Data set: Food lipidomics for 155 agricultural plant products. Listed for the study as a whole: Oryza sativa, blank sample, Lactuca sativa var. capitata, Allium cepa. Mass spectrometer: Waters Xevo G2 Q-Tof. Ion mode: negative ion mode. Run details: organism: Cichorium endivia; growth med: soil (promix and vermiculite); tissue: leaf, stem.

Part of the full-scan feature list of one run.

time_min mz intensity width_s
5.12 1014.513 3.5e2 3
5.12 1085.480 2.0e2 3
5.12 856.611 1.9e2 2
5.12 1084.512 4.7e2 3
5.13 862.637 3.7e2 2
5.13 1012.559 3.2e2 3
5.13 831.600 3.0e2 4
5.13 691.446 2.1e2 4
5.13 893.651 1.7e2 2
5.13 676.561 2.1e2 2
5.13 1013.535 2.0e2 8
5.14 952.521 4.1e2 1
5.14 694.451 3.8e2 7
5.14 826.566 3.4e2 2
5.14 320.722 2.9e2 18
5.14 805.576 2.2e2 3
5.14 703.577 2.2e2 3
5.14 199.811 2.2e2 2
5.14 1076.703 5.6e2 6
5.14 100.932 4.9e2 8
5.14 986.511 4.5e2 6
5.14 627.554 2.2e2 1
5.14 846.660 2.0e2 2
5.14 637.494 1.9e2 2
5.14 799.636 2.3e2 1
5.14 723.526 1.8e2 2
5.15 1037.511 2.2e2 8
5.15 968.529 2.1e2 3
5.16 1075.703 7.3e2 3
5.16 982.519 3.4e2 5
5.16 830.436 2.6e2 3
5.16 656.586 2.2e2 7
5.16 796.582 1.7e2 3
5.19 197.808 6.0e2 11
5.19 1593.136 5.8e2 5
5.19 219.848 4.1e2 11
5.19 221.845 3.5e2 7
5.19 255.822 3.3e2 4
5.20 1592.111 6.4e2 7
5.20 935.522 3.8e2 7
